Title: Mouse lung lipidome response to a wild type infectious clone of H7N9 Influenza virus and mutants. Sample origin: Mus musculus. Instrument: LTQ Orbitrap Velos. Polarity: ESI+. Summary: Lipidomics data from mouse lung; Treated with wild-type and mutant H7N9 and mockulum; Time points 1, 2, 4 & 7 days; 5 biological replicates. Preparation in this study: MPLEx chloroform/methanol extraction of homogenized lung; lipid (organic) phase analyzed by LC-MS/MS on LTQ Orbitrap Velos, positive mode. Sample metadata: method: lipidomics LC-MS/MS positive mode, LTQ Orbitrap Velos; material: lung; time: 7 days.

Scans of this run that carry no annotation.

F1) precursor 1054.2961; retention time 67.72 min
| m/z | rel. int. |
|---|---|
| 147.0654 | 6 |
| 149.0448 | 78 |
| 150.0436 | 9 |
| 167.0553 | 16 |
| 207.0320 | 4 |
| 209.0122 | 4 |
| 221.0842 | 88 |
| 222.0846 | 17 |
| 225.0428 | 56 |
| 226.0431 | 11 |
| 239.0948 | 40 |
| 240.0954 | 9 |
| 266.9992 | 7 |
| 281.0511 | 58 |
| 282.0516 | 20 |
| 285.0097 | 42 |
| 286.0102 | 12 |
| 295.1037 | 5 |
| 299.0618 | 81 |
| 300.0620 | 25 |
| 326.9660 | 4 |
| 341.0179 | 37 |
| 342.0182 | 15 |
| 344.9763 | 17 |
| 345.9762 | 5 |
| 355.0698 | 100 |
| 356.0704 | 49 |
| 359.0284 | 57 |
| 360.0292 | 26 |
| 400.9846 | 13 |
| 401.9850 | 6 |
| 415.0369 | 27 |
| 416.0370 | 17 |
| 418.9958 | 6 |
| 429.0887 | 11 |
| 430.0892 | 7 |

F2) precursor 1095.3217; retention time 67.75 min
| m/z | rel. int. |
|---|---|
| 547.0082 | 9 |
| 625.6349 | 16 |
| 641.4611 | 10 |
| 796.8352 | 10 |
| 841.0804 | 30 |
| 868.9092 | 32 |
| 939.2881 | 5 |
| 1034.1541 | 25 |
| 1053.8500 | 9 |
| 1054.9520 | 29 |
| 1077.8638 | 100 |
| 1080.3063 | 72 |

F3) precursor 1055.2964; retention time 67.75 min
| m/z | rel. int. |
|---|---|
| 149.0448 | 100 |
| 150.0435 | 16 |
| 167.0553 | 18 |
| 221.0840 | 100 |
| 222.0845 | 31 |
| 223.0807 | 19 |
| 225.0428 | 64 |
| 226.0428 | 17 |
| 227.0390 | 13 |
| 239.0950 | 39 |
| 240.0943 | 12 |
| 281.0511 | 67 |
| 282.0509 | 32 |
| 283.0489 | 16 |
| 285.0096 | 41 |
| 286.0098 | 15 |
| 287.0069 | 13 |
| 299.0618 | 81 |
| 300.0618 | 41 |
| 301.0588 | 30 |
| 341.0176 | 30 |
| 342.0178 | 25 |
| 343.0159 | 19 |
| 344.9756 | 14 |
| 355.0697 | 91 |
| 356.0706 | 58 |
| 357.0676 | 51 |
| 358.0680 | 19 |
| 359.0286 | 52 |
| 360.0290 | 41 |
| 361.0255 | 25 |
| 362.0248 | 11 |
| 400.9839 | 11 |
| 415.0360 | 21 |
| 416.0360 | 16 |
| 417.0349 | 14 |

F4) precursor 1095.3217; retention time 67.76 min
| m/z | rel. int. |
|---|---|
| 295.1531 | 21 |
| 394.3311 | 18 |
| 517.5650 | 36 |
| 544.6692 | 24 |
| 642.3726 | 19 |
| 741.0940 | 23 |
| 748.8281 | 22 |
| 771.0189 | 24 |
| 797.9827 | 21 |
| 800.4698 | 12 |
| 828.4548 | 21 |
| 847.7515 | 32 |
| 851.0945 | 11 |
| 854.1808 | 23 |
| 892.1956 | 15 |
| 903.8650 | 18 |
| 948.9794 | 15 |
| 961.1932 | 35 |
| 964.9508 | 19 |
| 966.0092 | 15 |
| 972.6351 | 11 |
| 989.1163 | 14 |
| 995.1925 | 12 |
| 1003.0519 | 24 |
| 1006.9202 | 53 |
| 1008.3092 | 19 |
| 1010.7926 | 36 |
| 1022.1063 | 11 |
| 1034.2524 | 22 |
| 1037.9686 | 48 |
| 1050.1814 | 14 |
| 1059.2786 | 29 |
| 1064.8579 | 11 |
| 1067.1511 | 20 |
| 1077.0487 | 100 |
| 1078.2980 | 50 |

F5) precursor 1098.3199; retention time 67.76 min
| m/z | rel. int. |
|---|---|
| 341.1715 | 18 |
| 355.1246 | 100 |
| 371.0359 | 42 |
| 429.1373 | 80 |
| 445.3277 | 23 |
| 446.1450 | 24 |
| 646.3593 | 36 |
| 647.7748 | 60 |
| 779.6493 | 18 |
| 801.7388 | 39 |
| 817.6920 | 9 |
| 836.9572 | 11 |
| 864.0327 | 35 |
| 878.3937 | 28 |
| 896.2180 | 40 |
| 904.7384 | 26 |
| 943.0773 | 50 |
| 956.1804 | 25 |
| 966.1919 | 19 |
| 1024.1993 | 33 |
| 1038.6239 | 24 |
| 1044.1143 | 54 |
| 1064.0540 | 28 |
| 1067.8276 | 19 |

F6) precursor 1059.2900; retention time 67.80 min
| m/z | rel. int. |
|---|---|
| 149.0449 | 100 |
| 150.0435 | 22 |
| 151.0418 | 30 |
| 167.0554 | 18 |
| 221.0843 | 61 |
| 222.0846 | 27 |
| 223.0807 | 34 |
| 225.0428 | 57 |
| 226.0428 | 25 |
| 227.0389 | 26 |
| 239.0945 | 28 |
| 240.0961 | 13 |
| 241.0910 | 14 |
| 281.0515 | 40 |
| 282.0515 | 23 |
| 283.0485 | 32 |
| 285.0096 | 46 |
| 286.0100 | 23 |
| 287.0067 | 35 |
| 299.0619 | 47 |
| 300.0624 | 35 |
| 301.0587 | 47 |
| 302.0598 | 18 |
| 341.0187 | 20 |
| 342.0191 | 15 |
| 343.0166 | 21 |
| 344.9735 | 13 |
| 346.9745 | 21 |
| 355.0696 | 20 |
| 356.0710 | 23 |
| 357.0679 | 33 |
| 358.0700 | 14 |
| 359.0298 | 25 |
| 360.0291 | 18 |
| 361.0268 | 35 |
| 362.0275 | 19 |

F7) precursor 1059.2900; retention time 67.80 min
| m/z | rel. int. |
|---|---|
| 250.8832 | 7 |
| 266.8979 | 19 |
| 267.9240 | 11 |
| 268.9237 | 15 |
| 281.0144 | 43 |
| 281.9818 | 34 |
| 282.9650 | 38 |
| 283.9561 | 19 |
| 285.0105 | 10 |
| 327.0052 | 8 |
| 340.9648 | 17 |
| 342.0757 | 12 |
| 342.9695 | 20 |
| 344.0019 | 12 |
| 355.0140 | 76 |
| 356.0255 | 64 |
| 357.0157 | 100 |
| 358.0301 | 61 |
| 359.0253 | 28 |
| 360.0277 | 10 |
| 417.0297 | 9 |
| 429.0179 | 22 |
| 430.0650 | 28 |
| 431.0809 | 55 |
| 432.0687 | 40 |
| 433.0673 | 16 |
| 434.0571 | 7 |
| 503.1647 | 12 |
| 504.0983 | 22 |
| 505.0773 | 36 |
| 506.1176 | 41 |
| 507.1175 | 21 |
| 508.0854 | 11 |
| 580.1722 | 9 |
| 1026.2675 | 7 |
| 1042.2679 | 32 |

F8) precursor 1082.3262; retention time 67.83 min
| m/z | rel. int. |
|---|---|
| 265.1776 | 4 |
| 266.9772 | 8 |
| 281.1725 | 12 |
| 284.9467 | 9 |
| 345.1782 | 4 |
| 355.1197 | 98 |
| 369.0549 | 7 |
| 429.2715 | 7 |
| 447.3730 | 12 |
| 478.2474 | 16 |
| 506.5896 | 3 |
| 576.7415 | 21 |
| 679.6539 | 9 |
| 794.5750 | 20 |
| 802.1091 | 14 |
| 809.6575 | 48 |
| 839.0677 | 3 |
| 851.7046 | 17 |
| 854.9523 | 6 |
| 866.8860 | 10 |
| 928.2596 | 7 |
| 942.8285 | 11 |
| 952.0685 | 34 |
| 978.5616 | 23 |
| 994.1139 | 17 |
| 1024.3041 | 11 |
| 1025.5402 | 15 |
| 1036.2778 | 12 |
| 1037.6202 | 19 |
| 1038.2705 | 11 |
| 1042.3856 | 7 |
| 1046.4502 | 29 |
| 1048.0289 | 16 |
| 1064.1575 | 100 |
| 1065.1074 | 58 |
| 1067.3981 | 17 |

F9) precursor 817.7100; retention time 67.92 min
| m/z | rel. int. |
|---|---|
| 183.9762 | 100 |
| 184.9658 | 14 |
| 186.0192 | 4 |
| 575.6256 | 3 |
| 576.6146 | 7 |
| 602.6146 | 3 |
| 798.7275 | 7 |
| 799.7511 | 15 |
| 800.6788 | 7 |

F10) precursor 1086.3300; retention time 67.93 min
| m/z | rel. int. |
|---|---|
| 267.0998 | 55 |
| 343.2781 | 41 |
| 355.0801 | 56 |
| 357.2009 | 40 |
| 429.1112 | 100 |
| 431.1985 | 84 |
| 469.4499 | 51 |
| 474.1428 | 45 |
| 475.4537 | 38 |
| 489.3772 | 40 |
| 503.3094 | 92 |
| 559.6315 | 56 |
| 587.8132 | 37 |
| 787.7179 | 44 |
| 812.1112 | 85 |
| 833.6364 | 41 |
| 895.9515 | 77 |
| 911.9170 | 36 |
| 940.7189 | 72 |
| 962.6606 | 55 |
| 964.1646 | 72 |
| 983.9146 | 39 |
| 986.9883 | 46 |
| 1012.1964 | 38 |
| 1016.3933 | 52 |
| 1038.9352 | 56 |
| 1041.4177 | 44 |
| 1050.1880 | 51 |
| 1051.5984 | 61 |
| 1055.0107 | 96 |
| 1056.7583 | 82 |
| 1058.1970 | 37 |
| 1061.9868 | 48 |
| 1068.4471 | 96 |
| 1069.1063 | 36 |
| 1070.1051 | 51 |

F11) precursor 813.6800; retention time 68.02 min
| m/z | rel. int. |
|---|---|
| 183.9758 | 100 |
| 628.5745 | 23 |
| 753.6444 | 2 |
| 754.6259 | 3 |
| 795.7144 | 21 |

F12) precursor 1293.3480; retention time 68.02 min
| m/z | rel. int. |
|---|---|
| 112.9981 | 4 |
| 129.0892 | 4 |
| 223.0663 | 5 |
| 237.0790 | 100 |
| 238.0804 | 20 |
| 239.0758 | 8 |
| 303.1771 | 4 |
| 325.9122 | 5 |
| 585.9306 | 4 |
| 679.3217 | 4 |
| 715.1993 | 4 |
| 775.8633 | 4 |
| 828.3447 | 4 |
| 988.3968 | 4 |
| 1160.4565 | 4 |
| 1185.0444 | 4 |
| 1189.7418 | 4 |

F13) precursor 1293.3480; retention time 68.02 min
| m/z | rel. int. |
|---|---|
| 267.0534 | 27 |
| 281.1492 | 18 |
| 282.0971 | 21 |
| 311.1646 | 96 |
| 327.0665 | 17 |
| 341.0536 | 20 |
| 355.0871 | 100 |
| 356.2092 | 64 |
| 357.2445 | 56 |
| 371.0696 | 19 |
| 385.1257 | 38 |
| 386.0443 | 27 |
| 429.1641 | 48 |
| 430.1281 | 36 |
| 445.2274 | 47 |
| 446.1484 | 21 |
| 447.4550 | 20 |
| 460.2034 | 39 |
| 503.2581 | 30 |
| 533.3704 | 24 |
| 579.0961 | 39 |
| 607.2855 | 33 |
| 608.5684 | 14 |
| 609.3471 | 49 |
| 681.3726 | 15 |
| 756.4458 | 30 |
| 757.3727 | 18 |
| 903.3809 | 14 |
| 905.4161 | 65 |
| 977.5013 | 28 |
| 978.6609 | 30 |
| 979.4882 | 55 |
| 1021.1631 | 17 |
| 1212.4791 | 15 |
| 1245.3191 | 16 |
| 1262.4482 | 21 |

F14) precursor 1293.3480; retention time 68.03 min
| m/z | rel. int. |
|---|---|
| 101.0689 | 4 |
| 135.0836 | 4 |
| 177.1574 | 5 |
| 177.2060 | 4 |
| 205.1493 | 5 |
| 207.8830 | 4 |
| 223.0644 | 9 |
| 237.0792 | 100 |
| 238.0800 | 17 |
| 285.0104 | 4 |
| 429.0752 | 4 |
| 458.7614 | 4 |
| 506.4163 | 5 |
| 547.9044 | 5 |
| 581.5187 | 4 |
| 588.4511 | 4 |
| 613.2148 | 4 |
| 613.2831 | 4 |
| 655.7683 | 4 |
| 712.8329 | 4 |
| 824.9856 | 4 |
| 900.1923 | 5 |
| 965.3369 | 6 |
| 1142.4469 | 4 |
| 1155.6431 | 5 |
| 1202.0638 | 5 |
| 1236.3536 | 6 |
| 1243.9763 | 6 |

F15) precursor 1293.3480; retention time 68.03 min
| m/z | rel. int. |
|---|---|
| 281.0926 | 46 |
| 311.0432 | 75 |
| 312.1527 | 28 |
| 341.0585 | 36 |
| 341.9647 | 20 |
| 355.0979 | 100 |
| 356.0791 | 21 |
| 371.1773 | 35 |
| 385.0375 | 21 |
| 386.1003 | 24 |
| 429.1413 | 58 |
| 430.0639 | 52 |
| 445.3040 | 23 |
| 459.3736 | 27 |
| 460.1890 | 12 |
| 503.1493 | 11 |
| 504.3385 | 31 |
| 533.1514 | 13 |
| 534.1507 | 13 |
| 607.1804 | 32 |
| 608.1981 | 32 |
| 681.2094 | 20 |
| 682.2278 | 35 |
| 755.0735 | 14 |
| 756.2753 | 45 |
| 829.3373 | 27 |
| 830.2344 | 22 |
| 872.8826 | 11 |
| 903.5898 | 23 |
| 904.3876 | 37 |
| 978.2819 | 46 |
| 1146.4630 | 13 |
| 1260.5366 | 36 |
| 1261.3232 | 13 |
| 1262.8962 | 13 |
| 1275.1820 | 19 |

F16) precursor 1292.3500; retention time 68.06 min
| m/z | rel. int. |
|---|---|
| 267.1204 | 14 |
| 281.2054 | 37 |
| 311.1966 | 98 |
| 325.0307 | 22 |
| 327.1689 | 8 |
| 341.0455 | 35 |
| 355.1440 | 87 |
| 371.2082 | 43 |
| 385.1637 | 57 |
| 429.1263 | 85 |
| 439.5178 | 10 |
| 445.2257 | 35 |
| 459.2383 | 38 |
| 503.1459 | 35 |
| 519.2875 | 25 |
| 533.2995 | 22 |
| 607.3197 | 57 |
| 681.2889 | 37 |
| 685.7866 | 10 |
| 755.3588 | 46 |
| 815.6885 | 8 |
| 828.0026 | 10 |
| 829.4056 | 45 |
| 902.0322 | 9 |
| 903.3236 | 42 |
| 904.5514 | 6 |
| 966.2559 | 8 |
| 977.4451 | 100 |
| 1232.3027 | 13 |
| 1239.6676 | 7 |
| 1243.4485 | 6 |
| 1257.1389 | 8 |
| 1259.5353 | 25 |
| 1260.4919 | 16 |
| 1274.5000 | 21 |
| 1292.3544 | 42 |

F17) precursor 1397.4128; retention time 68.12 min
| m/z | rel. int. |
|---|---|
| 396.7347 | 5 |
| 903.2440 | 13 |
| 905.5107 | 12 |
| 1113.1218 | 19 |
| 1235.9240 | 11 |
| 1349.5212 | 100 |
| 1357.2678 | 17 |

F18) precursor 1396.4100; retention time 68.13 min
| m/z | rel. int. |
|---|---|
| 311.3394 | 11 |
| 325.0918 | 6 |
| 371.1484 | 7 |
| 415.2338 | 3 |
| 549.4230 | 3 |
| 696.0153 | 6 |
| 876.6090 | 7 |
| 903.3802 | 13 |
| 920.6304 | 8 |
| 969.0995 | 2 |
| 977.4445 | 5 |
| 1066.3733 | 7 |
| 1068.1239 | 4 |
| 1125.4443 | 7 |
| 1140.1370 | 3 |
| 1143.8079 | 4 |
| 1181.3654 | 3 |
| 1182.0619 | 2 |
| 1189.9979 | 4 |
| 1235.2646 | 7 |
| 1297.4742 | 5 |
| 1307.4161 | 8 |
| 1308.6608 | 6 |
| 1310.7039 | 8 |
| 1322.4434 | 12 |
| 1345.2198 | 3 |
| 1347.0327 | 100 |
| 1347.6414 | 48 |
| 1348.4640 | 3 |
| 1360.1913 | 4 |

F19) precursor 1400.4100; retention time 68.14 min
| m/z | rel. int. |
|---|---|
| 845.9150 | 6 |
| 904.3252 | 8 |
| 1055.4091 | 8 |
| 1173.3547 | 19 |
| 1258.0088 | 13 |
| 1300.4944 | 4 |
| 1350.8207 | 9 |
| 1351.5081 | 100 |
| 1381.9785 | 7 |
| 1387.5015 | 7 |

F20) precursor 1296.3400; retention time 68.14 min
| m/z | rel. int. |
|---|---|
| 267.0464 | 38 |
| 281.0832 | 44 |
| 283.0883 | 67 |
| 312.1257 | 44 |
| 327.2282 | 34 |
| 341.1535 | 56 |
| 343.0327 | 39 |
| 355.1206 | 75 |
| 356.1124 | 74 |
| 357.2824 | 64 |
| 358.1258 | 55 |
| 371.1964 | 63 |
| 372.1922 | 27 |
| 383.8932 | 40 |
| 385.3047 | 39 |
| 430.1538 | 39 |
| 431.1699 | 79 |
| 433.2482 | 49 |
| 521.2524 | 25 |
| 534.2692 | 37 |
| 607.1757 | 37 |
| 609.3152 | 74 |
| 663.5605 | 36 |
| 682.4108 | 27 |
| 756.3577 | 25 |
| 833.3447 | 27 |
| 906.4795 | 70 |
| 935.1550 | 28 |
| 980.6899 | 26 |
| 981.4281 | 65 |
| 1160.6237 | 27 |
| 1204.6665 | 37 |
| 1222.3127 | 34 |
| 1263.5055 | 68 |
| 1264.5602 | 100 |
| 1278.3549 | 38 |

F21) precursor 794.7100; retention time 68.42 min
| m/z | rel. int. |
|---|---|
| 263.1964 | 4 |
| 264.1924 | 5 |
| 491.4129 | 4 |
| 492.4465 | 9 |
| 493.4432 | 18 |
| 494.4651 | 24 |
| 495.5188 | 50 |
| 496.4982 | 100 |
| 497.4828 | 91 |
| 519.4828 | 22 |
| 520.5061 | 70 |
| 521.4845 | 78 |
| 522.5396 | 21 |
| 523.4686 | 22 |
| 524.5228 | 4 |
| 525.4943 | 3 |
| 547.5331 | 18 |
| 548.5369 | 72 |
| 549.5120 | 93 |
| 550.4962 | 9 |
| 551.5541 | 13 |
| 575.5376 | 15 |
| 576.5670 | 63 |
| 577.5359 | 90 |
| 578.5539 | 9 |
| 579.5547 | 13 |
| 603.5474 | 3 |
| 604.5955 | 14 |
| 605.5753 | 26 |
| 653.6719 | 13 |
| 759.7211 | 5 |
| 776.7633 | 6 |
| 777.7177 | 29 |

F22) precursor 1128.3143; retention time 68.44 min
| m/z | rel. int. |
|---|---|
| 147.0655 | 7 |
| 149.0448 | 85 |
| 150.0436 | 6 |
| 167.0552 | 15 |
| 207.0312 | 7 |
| 209.0105 | 4 |
| 221.0841 | 100 |
| 222.0846 | 18 |
| 225.0428 | 70 |
| 226.0428 | 15 |
| 239.0948 | 45 |
| 240.0950 | 8 |
| 266.9980 | 8 |
| 281.0511 | 55 |
| 282.0514 | 18 |
| 285.0097 | 42 |
| 286.0092 | 12 |
| 295.1031 | 6 |
| 299.0617 | 78 |
| 300.0614 | 22 |
| 341.0177 | 49 |
| 342.0186 | 16 |
| 344.9756 | 18 |
| 345.9771 | 4 |
| 355.0697 | 99 |
| 356.0704 | 44 |
| 359.0285 | 76 |
| 360.0286 | 31 |
| 400.9854 | 12 |
| 401.9849 | 5 |
| 415.0369 | 22 |
| 416.0381 | 12 |
| 418.9941 | 6 |
| 429.0890 | 16 |
| 430.0893 | 12 |
| 476.0040 | 4 |

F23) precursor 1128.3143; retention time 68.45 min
| m/z | rel. int. |
|---|---|
| 129.9772 | 4 |
| 149.0449 | 55 |
| 167.0557 | 17 |
| 221.0842 | 84 |
| 223.0629 | 5 |
| 225.0430 | 48 |
| 239.0947 | 41 |
| 262.8573 | 4 |
| 266.9986 | 10 |
| 281.0510 | 58 |
| 284.3078 | 5 |
| 285.0094 | 38 |
| 299.0619 | 63 |
| 331.7713 | 4 |
| 341.0179 | 49 |
| 344.9775 | 14 |
| 355.0699 | 100 |
| 359.0290 | 73 |
| 400.9862 | 13 |
| 415.0361 | 22 |
| 418.9961 | 9 |
| 429.0882 | 18 |
| 498.3443 | 5 |
| 557.4315 | 4 |
| 579.4312 | 4 |
| 655.6835 | 4 |
| 785.6127 | 5 |
| 1104.4598 | 5 |

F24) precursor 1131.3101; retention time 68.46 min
| m/z | rel. int. |
|---|---|
| 149.0449 | 85 |
| 150.0435 | 10 |
| 167.0553 | 16 |
| 221.0842 | 100 |
| 222.0844 | 25 |
| 223.0803 | 19 |
| 225.0429 | 68 |
| 226.0428 | 16 |
| 227.0387 | 11 |
| 239.0947 | 42 |
| 240.0953 | 14 |
| 281.0512 | 50 |
| 282.0518 | 20 |
| 283.0485 | 9 |
| 285.0097 | 35 |
| 286.0089 | 15 |
| 287.0059 | 9 |
| 299.0620 | 67 |
| 300.0627 | 31 |
| 301.0587 | 19 |
| 341.0172 | 32 |
| 342.0187 | 22 |
| 343.0165 | 17 |
| 344.9755 | 11 |
| 355.0700 | 69 |
| 356.0706 | 51 |
| 357.0672 | 33 |
| 358.0677 | 14 |
| 359.0283 | 58 |
| 360.0293 | 34 |
| 361.0259 | 25 |
| 362.0281 | 10 |
| 415.0365 | 11 |
| 416.0372 | 13 |
| 430.0870 | 9 |
| 431.0861 | 9 |

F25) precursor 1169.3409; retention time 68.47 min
| m/z | rel. int. |
|---|---|
| 445.5107 | 15 |
| 497.3870 | 14 |
| 563.2883 | 25 |
| 587.3704 | 15 |
| 721.5033 | 11 |
| 726.7898 | 10 |
| 730.8031 | 15 |
| 766.9600 | 16 |
| 769.6268 | 11 |
| 812.9841 | 19 |
| 815.5297 | 14 |
| 823.6744 | 12 |
| 837.7068 | 34 |
| 841.0060 | 16 |
| 845.5894 | 11 |
| 866.8822 | 14 |
| 894.5457 | 18 |
| 933.8031 | 26 |
| 956.0797 | 15 |
| 1007.7395 | 21 |
| 1026.9973 | 12 |
| 1045.7765 | 14 |
| 1051.7350 | 10 |
| 1071.1566 | 10 |
| 1072.2373 | 29 |
| 1075.2295 | 11 |
| 1078.6953 | 22 |
| 1094.6624 | 11 |
| 1107.0597 | 28 |
| 1108.1909 | 18 |
| 1110.0530 | 22 |
| 1115.8082 | 30 |
| 1116.7892 | 17 |
| 1134.0469 | 32 |
| 1152.0985 | 100 |
| 1152.8394 | 27 |

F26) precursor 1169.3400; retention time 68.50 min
| m/z | rel. int. |
|---|---|
| 477.5033 | 13 |
| 534.4229 | 55 |
| 685.5997 | 22 |
| 767.2646 | 15 |
| 860.7480 | 8 |
| 871.9595 | 29 |
| 884.8671 | 15 |
| 887.9357 | 19 |
| 923.2864 | 22 |
| 927.3176 | 29 |
| 936.9244 | 16 |
| 955.2119 | 8 |
| 972.8657 | 30 |
| 975.2314 | 16 |
| 976.2507 | 14 |
| 999.2644 | 39 |
| 1069.4813 | 23 |
| 1081.2618 | 21 |
| 1086.7822 | 28 |
| 1095.1620 | 25 |
| 1106.0845 | 19 |
| 1109.1931 | 5 |
| 1111.1794 | 5 |
| 1116.3618 | 32 |
| 1133.6167 | 13 |
| 1134.2686 | 38 |
| 1151.2991 | 24 |
| 1152.1484 | 100 |

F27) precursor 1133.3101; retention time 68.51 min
| m/z | rel. int. |
|---|---|
| 149.0448 | 100 |
| 150.0440 | 19 |
| 151.0413 | 23 |
| 167.0552 | 18 |
| 221.0840 | 92 |
| 222.0846 | 42 |
| 223.0807 | 37 |
| 225.0428 | 57 |
| 226.0431 | 29 |
| 227.0391 | 28 |
| 239.0947 | 37 |
| 240.0955 | 17 |
| 241.0915 | 18 |
| 281.0512 | 46 |
| 282.0515 | 29 |
| 283.0483 | 35 |
| 285.0098 | 36 |
| 286.0099 | 21 |
| 287.0067 | 28 |
| 299.0618 | 50 |
| 300.0620 | 35 |
| 301.0587 | 41 |
| 302.0594 | 15 |
| 341.0179 | 24 |
| 342.0180 | 22 |
| 343.0157 | 33 |
| 344.0169 | 12 |
| 355.0693 | 56 |
| 356.0705 | 48 |
| 357.0681 | 61 |
| 358.0678 | 29 |
| 359.0288 | 44 |
| 360.0298 | 38 |
| 361.0262 | 50 |
| 362.0260 | 28 |
| 417.0363 | 19 |

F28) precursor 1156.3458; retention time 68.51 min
| m/z | rel. int. |
|---|---|
| 341.1240 | 18 |
| 356.3780 | 40 |
| 429.1832 | 27 |
| 430.1443 | 29 |
| 464.4680 | 27 |
| 548.7786 | 15 |
| 631.4794 | 17 |
| 663.4674 | 22 |
| 689.6396 | 26 |
| 757.7794 | 14 |
| 773.3020 | 16 |
| 784.7274 | 19 |
| 796.9141 | 16 |
| 831.8591 | 20 |
| 838.0305 | 16 |
| 943.1019 | 22 |
| 952.1243 | 18 |
| 978.3372 | 14 |
| 987.2211 | 16 |
| 1013.5679 | 17 |
| 1015.9343 | 39 |
| 1022.1687 | 14 |
| 1025.8600 | 32 |
| 1034.3214 | 14 |
| 1063.5044 | 18 |
| 1064.1284 | 47 |
| 1076.1614 | 35 |
| 1091.8965 | 27 |
| 1097.2500 | 12 |
| 1098.0222 | 14 |
| 1112.2434 | 100 |
| 1113.6952 | 28 |
| 1121.9048 | 26 |
| 1139.2285 | 80 |
| 1140.1423 | 61 |
| 1141.7502 | 38 |

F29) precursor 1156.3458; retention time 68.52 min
| m/z | rel. int. |
|---|---|
| 281.0177 | 11 |
| 340.9183 | 18 |
| 355.2538 | 45 |
| 392.4329 | 12 |
| 429.1800 | 81 |
| 503.1124 | 12 |
| 531.2862 | 12 |
| 628.8035 | 13 |
| 649.3677 | 15 |
| 658.3220 | 13 |
| 725.7994 | 16 |
| 836.8495 | 11 |
| 849.8514 | 20 |
| 870.8203 | 18 |
| 894.0804 | 12 |
| 910.3956 | 15 |
| 924.1039 | 12 |
| 951.6815 | 13 |
| 954.0181 | 17 |
| 956.2751 | 14 |
| 993.3655 | 20 |
| 1049.2361 | 12 |
| 1073.1586 | 15 |
| 1091.1398 | 21 |
| 1096.0669 | 41 |
| 1096.7721 | 14 |
| 1098.4363 | 28 |
| 1099.0647 | 14 |
| 1103.1824 | 12 |
| 1110.7643 | 29 |
| 1111.4036 | 37 |
| 1120.3319 | 82 |
| 1121.3604 | 50 |
| 1123.4313 | 15 |
| 1138.1278 | 100 |
| 1139.2249 | 28 |

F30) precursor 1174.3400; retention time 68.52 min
| m/z | rel. int. |
|---|---|
| 266.8894 | 14 |
| 281.1721 | 14 |
| 327.0032 | 45 |
| 342.8940 | 18 |
| 355.1151 | 50 |
| 356.1588 | 14 |
| 369.1307 | 17 |
| 371.2678 | 87 |
| 373.1817 | 22 |
| 429.0157 | 33 |
| 430.2449 | 48 |
| 445.1685 | 22 |
| 458.1764 | 23 |
| 504.2862 | 25 |
| 508.1495 | 20 |
| 520.1263 | 29 |
| 527.7143 | 19 |
| 586.7404 | 40 |
| 624.5500 | 57 |
| 764.5304 | 17 |
| 772.6833 | 26 |
| 782.7865 | 21 |
| 822.5527 | 18 |
| 842.1279 | 26 |
| 917.1117 | 30 |
| 991.7942 | 31 |
| 994.0396 | 57 |
| 1080.8511 | 15 |
| 1114.9785 | 37 |
| 1125.5216 | 93 |
| 1137.8944 | 16 |
| 1139.4170 | 15 |
| 1156.3842 | 14 |
| 1156.9871 | 75 |
| 1161.5651 | 26 |
| 1174.3293 | 100 |

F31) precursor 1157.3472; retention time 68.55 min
| m/z | rel. int. |
|---|---|
| 326.1021 | 14 |
| 344.3368 | 24 |
| 355.0901 | 25 |
| 356.1235 | 21 |
| 429.1601 | 29 |
| 431.3999 | 21 |
| 432.1541 | 34 |
| 504.1893 | 30 |
| 505.1933 | 18 |
| 506.2833 | 20 |
| 659.6339 | 12 |
| 668.5598 | 22 |
| 728.1238 | 12 |
| 767.9572 | 17 |
| 787.4362 | 21 |
| 809.6833 | 16 |
| 838.8125 | 33 |
| 874.7090 | 11 |
| 876.2103 | 11 |
| 878.9597 | 12 |
| 891.8611 | 20 |
| 904.2848 | 23 |
| 949.4843 | 34 |
| 969.7856 | 19 |
| 972.2100 | 26 |
| 977.6318 | 11 |
| 1072.1022 | 13 |
| 1077.8562 | 18 |
| 1086.7179 | 12 |
| 1100.0082 | 25 |
| 1106.2108 | 21 |
| 1114.5295 | 22 |
| 1117.2336 | 15 |
| 1123.0820 | 52 |
| 1141.0592 | 48 |
| 1142.0626 | 100 |

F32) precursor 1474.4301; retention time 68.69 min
| m/z | rel. int. |
|---|---|
| 874.4348 | 24 |
| 875.4243 | 22 |
| 876.5361 | 13 |
| 898.6798 | 6 |
| 907.3756 | 4 |
| 1055.2432 | 5 |
| 1129.4800 | 4 |
| 1193.8269 | 5 |
| 1202.3430 | 9 |
| 1424.5941 | 33 |
| 1425.5197 | 100 |

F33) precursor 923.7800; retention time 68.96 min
| m/z | rel. int. |
|---|---|
| 312.2958 | 3 |
| 313.2064 | 2 |
| 575.5783 | 8 |
| 576.5739 | 32 |
| 577.5519 | 44 |
| 578.5372 | 28 |
| 599.5912 | 3 |
| 600.5616 | 7 |
| 601.5739 | 3 |
| 602.5542 | 3 |
| 623.5593 | 3 |
| 624.5673 | 5 |
| 625.5680 | 9 |
| 626.5643 | 14 |
| 627.6230 | 2 |
| 649.5520 | 5 |
| 650.5815 | 6 |
| 838.7297 | 2 |
| 888.7969 | 6 |
| 906.7911 | 100 |
| 907.8352 | 2 |

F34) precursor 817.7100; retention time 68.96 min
| m/z | rel. int. |
|---|---|
| 184.0118 | 100 |
| 185.0020 | 14 |
| 186.0326 | 4 |
| 798.7250 | 8 |
| 799.7688 | 17 |

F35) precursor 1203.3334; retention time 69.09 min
| m/z | rel. int. |
|---|---|
| 149.0448 | 100 |
| 150.0440 | 7 |
| 167.0554 | 21 |
| 207.0321 | 7 |
| 209.0100 | 6 |
| 221.0841 | 100 |
| 222.0846 | 16 |
| 225.0428 | 73 |
| 226.0436 | 13 |
| 239.0947 | 45 |
| 240.0944 | 7 |
| 266.9985 | 6 |
| 281.0509 | 72 |
| 282.0518 | 21 |
| 285.0098 | 44 |
| 286.0095 | 10 |
| 295.1014 | 4 |
| 299.0618 | 87 |
| 300.0621 | 24 |
| 324.9853 | 6 |
| 326.9636 | 4 |
| 341.0180 | 46 |
| 342.0179 | 19 |
| 344.9767 | 18 |
| 345.9766 | 6 |
| 355.0698 | 80 |
| 356.0707 | 32 |
| 359.0286 | 71 |
| 360.0290 | 25 |
| 400.9866 | 10 |
| 415.0352 | 23 |
| 416.0380 | 8 |
| 418.9954 | 9 |
| 429.0894 | 14 |
| 430.0908 | 9 |
| 475.0038 | 4 |

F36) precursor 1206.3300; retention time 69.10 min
| m/z | rel. int. |
|---|---|
| 251.0776 | 6 |
| 251.9875 | 5 |
| 267.0010 | 14 |
| 268.8926 | 6 |
| 281.0344 | 47 |
| 282.1044 | 23 |
| 283.0109 | 31 |
| 283.9573 | 8 |
| 324.9796 | 9 |
| 327.0204 | 18 |
| 328.0568 | 9 |
| 341.0317 | 40 |
| 342.0275 | 28 |
| 343.0241 | 33 |
| 344.0844 | 10 |
| 355.0539 | 62 |
| 356.0597 | 37 |
| 357.0778 | 62 |
| 358.1350 | 17 |
| 359.0969 | 11 |
| 371.1182 | 7 |
| 415.1443 | 8 |
| 429.2004 | 58 |
| 430.1410 | 63 |
| 431.1159 | 100 |
| 432.1862 | 40 |
| 433.0885 | 22 |
| 503.0983 | 29 |
| 504.1075 | 40 |
| 505.2314 | 50 |
| 506.1440 | 25 |
| 507.1512 | 17 |
| 1171.5322 | 6 |
| 1172.6301 | 10 |
| 1173.4005 | 14 |
| 1189.4161 | 19 |

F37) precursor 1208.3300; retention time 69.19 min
| m/z | rel. int. |
|---|---|
| 249.0843 | 12 |
| 265.0910 | 9 |
| 267.0546 | 16 |
| 281.0695 | 45 |
| 282.0715 | 27 |
| 283.1938 | 23 |
| 325.1179 | 13 |
| 327.9842 | 13 |
| 341.1375 | 24 |
| 342.1451 | 22 |
| 343.0963 | 42 |
| 344.1302 | 16 |
| 345.0329 | 27 |
| 346.1716 | 10 |
| 355.1426 | 58 |
| 356.1017 | 25 |
| 357.0626 | 71 |
| 358.1680 | 72 |
| 359.1895 | 26 |
| 417.2018 | 14 |
| 429.2242 | 35 |
| 430.1818 | 55 |
| 431.1931 | 100 |
| 432.1631 | 97 |
| 433.1656 | 50 |
| 434.0677 | 15 |
| 435.0634 | 25 |
| 504.3299 | 20 |
| 505.2650 | 57 |
| 506.1280 | 22 |
| 507.3110 | 30 |
| 508.8974 | 9 |
| 580.3063 | 12 |
| 581.3223 | 13 |
| 1175.3953 | 33 |
| 1191.4998 | 32 |

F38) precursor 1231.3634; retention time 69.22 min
| m/z | rel. int. |
|---|---|
| 329.3013 | 28 |
| 428.9967 | 90 |
| 547.2169 | 44 |
| 604.6492 | 42 |
| 655.2123 | 30 |
| 782.0011 | 30 |
| 958.7111 | 36 |
| 994.5759 | 13 |
| 1148.6504 | 46 |
| 1160.8530 | 100 |
| 1162.0022 | 90 |
| 1187.1860 | 63 |
| 1214.2302 | 77 |
| 1215.1088 | 24 |
| 1216.6693 | 45 |

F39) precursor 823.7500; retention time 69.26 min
| m/z | rel. int. |
|---|---|
| 521.5159 | 10 |
| 522.5952 | 25 |
| 523.5437 | 49 |
| 524.5285 | 68 |
| 525.5469 | 49 |
| 526.5425 | 33 |
| 547.5531 | 11 |
| 548.5319 | 48 |
| 549.5170 | 82 |
| 550.5518 | 100 |
| 551.5485 | 74 |
| 552.5295 | 55 |
| 553.4784 | 2 |
| 575.5424 | 8 |
| 576.5811 | 36 |
| 577.5616 | 77 |
| 578.5472 | 75 |
| 579.5367 | 8 |
| 580.5929 | 8 |
| 604.6965 | 3 |
| 605.5798 | 10 |
| 606.6788 | 10 |
| 764.7727 | 14 |
| 788.8215 | 3 |
| 805.9131 | 8 |
| 806.7817 | 45 |

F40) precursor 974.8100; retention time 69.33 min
| m/z | rel. int. |
|---|---|
| 311.1889 | 2 |
| 339.1540 | 4 |
| 340.3101 | 3 |
| 600.6550 | 2 |
| 624.6266 | 2 |
| 625.5336 | 4 |
| 626.5470 | 6 |
| 627.5605 | 21 |
| 628.5771 | 41 |
| 629.5840 | 47 |
| 630.6108 | 4 |
| 631.6222 | 4 |
| 648.5120 | 2 |
| 649.5665 | 3 |
| 650.6460 | 7 |
| 651.5659 | 12 |
| 652.5693 | 19 |
| 653.5671 | 26 |
| 654.5573 | 4 |
| 655.6901 | 3 |
| 673.6385 | 2 |
| 674.6177 | 11 |
| 675.5494 | 9 |
| 677.6559 | 3 |
| 700.6353 | 2 |
| 701.6559 | 2 |
| 939.8619 | 7 |
| 956.9592 | 6 |
| 957.8636 | 100 |
